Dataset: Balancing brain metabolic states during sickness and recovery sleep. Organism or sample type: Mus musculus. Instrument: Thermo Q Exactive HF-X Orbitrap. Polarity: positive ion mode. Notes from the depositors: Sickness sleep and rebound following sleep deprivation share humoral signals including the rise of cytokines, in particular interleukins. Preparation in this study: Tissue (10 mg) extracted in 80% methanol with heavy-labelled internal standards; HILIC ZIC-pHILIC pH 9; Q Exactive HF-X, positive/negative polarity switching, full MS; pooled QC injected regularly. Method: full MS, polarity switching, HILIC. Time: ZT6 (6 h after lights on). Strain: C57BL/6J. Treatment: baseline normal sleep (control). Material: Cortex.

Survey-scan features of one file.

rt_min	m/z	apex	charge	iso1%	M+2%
1.28	651.534	1.2e6	1	43	-
1.28	343.199	1.1e6	2	37	-
1.28	834.528	9.0e5	1	52	-
1.28	812.543	8.9e5	1	55	29
1.28	762.527	6.3e5	1	41	-
1.28	876.559	5.6e5	1	56	-
1.28	603.534	5.5e5	1	50	-
1.28	902.574	5.3e5	1	57	-
1.28	887.564	5.2e5	-	-	-
1.28	518.405	3.4e5	-	-	-
1.28	808.512	3.4e5	-	-	-
1.28	586.350	3.0e5	-	-	-
1.28	483.368	3.0e5	-	-	-
1.28	810.528	2.7e5	-	-	-
1.29	548.334	4.1e6	1	30	-
1.29	532.340	1.6e6	1	31	-
1.29	530.324	1.1e6	-	-	-
1.29	604.360	9.3e5	-	-	-
1.29	644.392	7.9e5	-	-	-
1.29	346.274	5.5e5	-	-	-
1.29	600.366	5.4e5	-	-	-
1.29	466.175	3.8e5	-	-	-
1.29	660.387	3.3e5	-	-	-
1.29	656.392	2.8e5	-	-	-
1.29	311.258	2.6e5	-	-	-
1.29	859.532	2.6e5	-	-	-
1.29	626.381	2.6e5	-	-	-
1.29	574.350	2.4e5	-	-	-
1.31	520.303	1.8e6	1	28	-
1.31	504.308	1.7e6	1	26	-
1.31	546.319	9.6e5	1	25	-
1.31	560.334	8.6e5	1	36	-
1.31	295.190	7.9e5	-	-	-
1.31	588.366	6.9e5	-	-	-
1.31	616.361	6.4e5	-	-	-
1.31	546.355	6.2e5	-	-	-
1.31	449.148	5.6e5	-	-	-
1.31	417.336	5.4e5	-	-	-
1.31	554.307	5.3e5	-	-	-
1.31	297.242	5.1e5	-	-	-
1.31	576.329	4.9e5	-	-	-
1.31	618.376	4.8e5	-	-	-
1.31	322.274	4.3e5	-	-	-
1.31	590.381	4.2e5	-	-	-
1.31	628.397	4.1e5	1	48	-
1.31	399.325	4.0e5	-	-	-
1.31	576.368	3.9e5	-	-	-
1.31	299.162	3.8e5	-	-	-
1.31	684.423	3.7e5	-	-	-
1.31	572.371	3.6e5	-	-	-
1.31	642.378	3.5e5	-	-	-
1.31	534.319	3.2e5	-	-	-
1.31	511.303	3.0e5	-	-	-
1.31	602.381	2.8e5	-	-	-
1.31	606.376	2.8e5	-	-	-
1.33	416.227	5.6e6	1	20	-
1.33	562.350	1.3e6	1	37	-
1.33	585.374	1.2e6	1	37	-
1.33	319.227	6.6e5	-	-	-
1.33	796.585	5.7e5	-	-	-
1.33	544.339	5.2e5	-	-	-
1.33	303.232	3.5e5	-	-	-
1.33	580.361	3.0e5	-	-	-
1.33	316.284	2.5e5	-	-	-
1.35	774.542	5.7e6	1	50	-
1.35	750.544	5.3e6	1	50	-
1.35	790.538	4.4e6	1	59	-
1.35	728.558	4.3e6	1	42	-
1.35	752.559	4.3e6	1	37	-
1.35	766.538	3.9e6	1	50	-
1.35	724.527	3.4e6	1	33	-
1.35	744.553	3.1e6	1	50	-
1.35	107.049	2.8e6	-	-	-
1.35	702.542	2.1e6	1	41	-
1.35	718.537	1.2e6	1	41	-
1.35	623.503	6.8e5	-	-	-
1.37	363.191	4.2e6	1	18	-
1.37	663.453	3.0e6	-	-	-
1.37	740.522	2.9e6	1	38	-
1.37	621.310	1.9e6	1	43	-
1.37	178.868	1.2e6	-	-	-
1.37	72.813	9.6e5	-	-	-
1.37	275.168	9.3e5	-	-	-
1.37	332.871	9.2e5	-	-	-
1.37	610.335	9.1e5	-	-	-
1.37	740.368	9.1e5	-	-	-
1.37	715.501	8.9e5	-	-	-
1.37	641.378	8.0e5	-	-	-
1.37	70.922	7.6e5	-	-	-
1.37	380.183	7.0e5	-	-	-
1.37	147.080	3.5e5	-	-	-
1.39	79.495	5.2e6	-	-	-
1.39	107.049	5.0e6	-	-	-
1.39	178.615	3.9e6	-	-	-
1.39	70.810	3.8e6	-	-	-
1.39	72.702	3.3e6	-	-	-
1.39	746.458	3.2e6	1	41	-
1.39	79.496	2.9e6	-	-	-
1.39	178.617	2.9e6	-	-	-
1.39	712.453	2.7e6	1	35	-
1.39	657.374	2.5e6	1	39	-
1.39	70.811	2.4e6	-	-	-
1.39	72.703	2.0e6	-	-	-
1.39	141.066	1.6e6	-	-	-
1.39	435.248	1.6e6	-	-	-
1.39	178.866	1.6e6	-	-	-
1.39	455.181	1.6e6	-	-	-
1.39	698.499	1.5e6	1	49	-
1.39	294.861	1.4e6	-	-	-
1.39	678.331	1.3e6	-	-	-
1.39	70.922	1.3e6	-	-	-
1.39	159.324	1.2e6	-	-	-
1.39	680.480	1.2e6	-	-	-
1.39	371.101	1.1e6	-	-	-
1.39	163.581	1.0e6	-	-	-
1.39	205.122	1.0e6	-	-	-
1.39	159.326	9.6e5	-	-	-
1.39	219.174	9.5e5	-	-	-
1.39	638.335	9.3e5	-	-	-
1.39	163.112	9.2e5	-	-	-
1.39	597.556	9.1e5	-	-	-
1.39	163.583	8.8e5	-	-	-
1.39	537.165	7.4e5	-	-	-
1.39	728.448	6.5e5	-	-	-
1.39	762.453	6.4e5	-	-	-
1.39	674.402	6.2e5	-	-	-
1.39	118.296	5.2e5	-	-	-
1.41	357.214	4.0e6	2	43	-
1.41	259.169	3.5e6	1	18	-
1.41	190.050	3.3e6	-	-	-
1.41	441.787	2.9e6	2	46	-
1.41	531.274	2.6e6	1	33	-
1.41	581.242	2.5e6	1	39	-
1.41	468.441	2.4e6	-	-	-
1.41	601.312	2.0e6	-	-	-
1.41	121.028	1.9e6	-	-	-
1.41	498.803	1.7e6	2	42	-
1.41	525.180	1.7e6	-	-	-
1.41	713.437	1.2e6	-	-	-
1.41	420.253	1.2e6	-	-	-
1.41	692.308	8.9e5	-	-	-
1.41	530.441	7.3e5	-	-	-
1.41	286.201	7.2e5	-	-	-
1.41	118.297	5.0e5	-	-	-
1.41	446.120	4.6e5	-	-	-
1.42	440.409	4.5e6	1	37	-
1.42	920.592	3.8e6	1	50	-
1.42	742.636	3.0e6	1	48	-
1.42	599.390	2.9e6	-	-	-
1.42	708.488	1.9e6	-	-	-
1.42	490.401	1.7e6	-	-	-
1.42	430.389	1.7e6	-	-	-
1.42	458.420	1.4e6	-	-	-
1.42	133.064	1.4e6	-	-	-
1.42	854.569	1.2e6	-	-	-
1.42	223.064	1.2e6	-	-	-
1.42	441.338	9.0e5	-	-	-
1.42	167.034	9.0e5	-	-	-
1.42	838.631	8.3e5	-	-	-
1.42	402.338	8.1e5	-	-	-
1.42	741.639	6.0e5	-	-	-
1.42	97.819	5.1e5	-	-	-
1.42	583.377	4.6e5	-	-	-
1.44	120.089	4.6e6	-	-	-
1.44	430.243	3.2e6	-	-	-
1.44	532.384	2.7e6	1	29	-
1.44	381.202	2.6e6	-	-	-
1.44	379.284	2.4e6	-	-	-
1.44	399.250	2.4e6	-	-	-
1.44	488.358	2.2e6	1	22	-
1.44	249.258	1.9e6	-	-	-
1.44	878.569	1.7e6	-	-	-
1.44	752.515	1.3e6	-	-	-
1.44	804.553	1.2e6	-	-	-
1.44	570.282	1.0e6	-	-	-
1.44	830.568	9.9e5	1	70	-
1.44	89.617	9.2e5	-	-	-
1.44	389.254	8.5e5	-	-	-
1.44	295.195	7.7e5	-	-	-
1.44	814.632	7.6e5	-	-	-
1.44	796.542	7.3e5	-	-	-
1.44	628.182	7.2e5	-	-	-
1.44	193.139	5.2e5	-	-	-
1.46	301.321	5.6e6	-	-	-
1.46	313.273	4.9e6	1	18	-
1.46	84.508	4.8e6	-	-	-
1.46	331.284	4.2e6	-	-	-
1.46	642.602	4.0e6	-	-	-
1.46	312.326	3.9e6	1	22	-
1.46	381.297	3.9e6	-	-	-
1.46	576.410	3.4e6	1	32	-
1.46	199.037	3.3e6	-	-	-
1.46	95.086	3.2e6	-	-	-
1.46	348.310	3.2e6	-	-	-
1.46	620.436	3.1e6	1	35	-
1.46	84.509	3.1e6	-	-	-
1.46	384.772	2.1e6	-	-	-
1.46	664.461	1.9e6	1	51	-
1.46	285.288	1.9e6	-	-	-
1.46	444.331	1.8e6	-	-	-
